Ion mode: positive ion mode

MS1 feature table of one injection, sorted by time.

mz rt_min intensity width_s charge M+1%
125.963 9.49 5.1e1 20 - -
108.515 9.50 2.7e1 11 - -
125.964 9.51 4.9e1 27 - -
113.964 9.52 4.0e1 33 - -
140.949 9.53 7.0e1 7 - -
100.959 9.53 3.4e1 7 - -
141.981 9.53 3.3e1 6 - -
119.958 9.53 2.5e1 18 - -
317.282 9.56 2.6e1 5 - -
124.962 9.57 2.9e1 10 - -
112.515 9.59 3.3e1 15 - -
113.013 9.59 2.8e1 10 - -
111.517 9.60 3.3e1 5 - -
297.080 9.60 2.4e1 6 - -
140.993 9.61 8.8e1 9 - -
186.978 9.64 6.9e1 20 - -
108.906 9.64 2.3e1 12 - -
316.278 9.65 9.6e1 15 - -
100.959 9.65 3.9e1 8 - -
177.051 9.66 6.4e1 5 - -
140.949 9.66 5.6e1 7 - -
142.988 9.66 4.2e1 7 - -
243.879 9.67 5.8e1 12 - -
187.921 9.67 3.0e1 5 - -
135.925 9.68 3.1e1 25 - -
141.989 9.68 3.0e1 4 - -
210.193 9.69 5.0e1 11 - -
250.210 9.70 2.6e1 8 - -
141.956 9.72 4.6e1 19 - -
111.517 9.73 4.1e1 4 - -
110.977 9.73 2.4e1 5 - -
186.001 9.74 3.2e1 6 - -
186.977 9.76 6.8e1 9 - -
100.955 9.76 3.0e1 10 - -
141.979 9.77 3.4e1 4 - -
147.934 9.78 9.3e1 5 - -
129.126 9.78 2.6e1 12 - -
140.993 9.80 8.6e1 9 - -
144.976 9.80 2.4e1 7 - -
250.213 9.80 2.3e1 6 - -
158.960 9.81 4.4e1 8 - -
140.950 9.82 6.0e1 17 - -
176.950 9.82 2.6e1 18 - -
223.986 9.82 2.5e1 22 - -
139.987 9.83 7.6e1 56 - -
210.191 9.83 5.2e1 11 - -
119.959 9.83 2.3e1 3 - -
415.204 9.84 3.1e1 4 - -
141.983 9.84 2.6e1 10 - -
185.925 9.87 2.3e1 5 - -
187.923 9.88 3.0e1 8 - -
113.013 9.89 3.0e1 10 - -
177.053 9.89 6.3e1 15 - -
243.881 9.90 6.7e1 17 - -
185.995 9.90 2.8e1 9 - -
318.298 9.91 6.9e1 12 - -
133.930 9.91 3.7e1 45 - -
124.962 9.91 2.9e1 9 - -
153.125 9.93 4.8e1 28 - -
158.961 9.93 4.4e1 5 - -
101.070 9.94 4.5e1 40 - -
142.988 9.94 4.2e1 25 - -
186.978 9.95 5.6e1 3 - -
100.961 9.95 4.5e1 3 - -
119.958 9.95 2.5e1 35 - -
153.959 9.95 2.5e1 7 - -
116.954 9.95 2.3e1 6 - -
102.091 9.96 2.6e1 4 - -
101.069 10.00 4.0e1 8 - -
108.514 10.00 2.9e1 52 - -
174.956 10.00 2.6e1 6 - -
337.228 10.01 9.2e1 15 - -
191.177 10.01 8.5e1 27 - -
353.202 10.02 3.7e1 7 - -
210.187 10.02 3.6e1 8 - -
111.117 10.03 6.1e1 25 - -
210.194 10.03 2.7e1 4 - -
135.116 10.04 6.0e1 29 1 19
199.167 10.04 3.8e1 10 - -
297.083 10.04 3.4e1 7 - -
101.072 10.05 4.1e1 6 - -
113.016 10.05 3.1e1 6 - -
108.907 10.05 2.4e1 27 - -
353.206 10.05 4.6e1 6 - -
158.964 10.05 4.4e1 8 - -
186.977 10.06 6.7e1 3 - -
137.961 10.06 4.2e1 4 - -
318.295 10.07 5.6e1 17 - -
113.965 10.08 4.2e1 24 - -
141.983 10.08 3.1e1 4 - -
100.957 10.09 3.6e1 9 - -
621.261 10.09 2.4e1 5 - -
149.022 10.11 5.5e1 75 - -
113.961 10.11 2.9e1 5 - -
141.956 10.14 3.8e1 12 - -
153.124 10.15 2.3e1 6 - -
223.986 10.16 2.4e1 10 - -
353.200 10.16 3.7e1 9 - -
245.875 10.16 3.1e1 6 - -
145.954 10.17 9.4e1 245 - -
114.957 10.17 3.8e1 25 - -
142.989 10.19 4.7e1 13 - -
184.923 10.19 2.5e1 7 - -
346.290 10.19 2.5e1 9 - -
137.961 10.20 4.5e1 4 - -
284.903 10.20 2.5e1 2 - -
158.960 10.22 3.8e1 5 - -
135.927 10.22 2.4e1 12 - -
337.231 10.22 7.6e1 11 - -
254.215 10.22 4.1e1 11 - -
102.090 10.22 2.3e1 23 - -
153.956 10.23 2.4e1 13 - -
313.897 10.23 2.3e1 5 - -
174.953 10.24 2.7e1 10 - -
153.127 10.24 2.4e1 11 - -
141.957 10.26 3.8e1 3 - -
181.119 10.27 6.0e1 3 1 19
133.928 10.27 3.1e1 4 - -
185.919 10.27 2.5e1 5 - -
140.951 10.28 6.8e1 26 - -
182.962 10.28 6.3e1 4 - -
174.958 10.28 2.4e1 8 - -
111.518 10.29 7.1e1 6 - -
158.964 10.29 4.3e1 3 - -
178.986 10.29 3.5e1 9 - -
141.984 10.31 3.9e1 11 - -
213.145 10.32 5.0e1 10 - -
116.967 10.32 2.4e1 8 - -
113.964 10.34 4.1e1 27 - -
141.958 10.34 3.4e1 4 - -
359.236 10.34 2.9e1 15 - -
124.962 10.34 2.3e1 11 - -
293.206 10.35 6.4e1 13 - -
100.956 10.35 3.7e1 6 - -
316.314 10.35 2.7e1 15 - -
181.121 10.37 4.5e1 22 - -
114.955 10.38 3.3e1 2 - -
187.926 10.38 2.9e1 8 - -
476.273 10.38 6.0e1 19 - -
141.953 10.38 2.9e1 6 - -
391.281 10.38 2.3e1 9 - -
284.909 10.39 2.4e1 9 - -
125.964 10.40 4.8e1 32 - -
100.958 10.41 3.7e1 27 - -
245.878 10.42 4.1e1 14 1 20
158.960 10.43 2.7e1 7 - -
182.962 10.43 5.8e1 5 - -
187.922 10.43 2.6e1 4 - -
243.881 10.44 8.3e1 24 - -
477.272 10.44 2.3e1 10 - -
519.317 10.45 3.5e1 15 - -
140.994 10.46 9.6e1 9 - -
114.957 10.46 4.0e1 24 - -
106.906 10.46 3.0e1 38 - -
476.267 10.47 5.7e1 5 - -
245.880 10.48 3.6e1 6 - -
391.280 10.49 2.5e1 13 - -
213.145 10.50 4.6e1 13 - -
174.957 10.51 2.9e1 6 - -
186.978 10.52 7.1e1 62 1 15
177.052 10.52 6.5e1 38 - -
116.961 10.52 3.3e1 6 - -
187.922 10.52 2.9e1 3 - -
135.969 10.52 2.6e1 13 - -
142.988 10.53 4.1e1 11 - -
158.959 10.53 2.7e1 5 - -
102.127 10.54 3.2e1 27 - -
101.070 10.54 5.8e1 26 - -
133.975 10.55 4.8e1 16 - -
140.952 10.59 5.5e1 11 - -
178.987 10.59 3.4e1 10 - -
359.230 10.59 2.7e1 5 - -
174.961 10.60 3.4e1 4 - -
297.078 10.60 3.3e1 7 - -
187.919 10.60 2.9e1 6 - -
313.905 10.60 3.0e1 5 - -
174.956 10.61 2.4e1 7 - -
156.994 10.62 2.5e1 4 - -
114.960 10.64 2.4e1 5 - -
359.234 10.65 2.8e1 12 - -
125.963 10.65 2.8e1 6 - -
223.985 10.65 2.6e1 23 - -
187.922 10.68 2.6e1 8 - -
184.926 10.68 2.5e1 3 - -
293.206 10.69 4.6e1 9 - -
142.991 10.69 3.5e1 5 - -
113.014 10.69 3.3e1 7 - -
158.961 10.70 3.1e1 13 - -
139.987 10.71 7.5e1 42 - -
142.985 10.71 4.0e1 4 - -
102.127 10.71 3.1e1 6 - -
101.071 10.72 5.2e1 16 - -
141.981 10.72 3.8e1 7 - -
349.127 10.74 2.8e1 13 - -
154.963 10.75 4.0e1 4 - -
178.987 10.75 3.5e1 10 - -
140.995 10.76 6.3e1 4 - -
256.292 10.76 2.4e1 5 - -
391.277 10.78 2.4e1 12 - -
125.965 10.79 3.9e1 15 - -
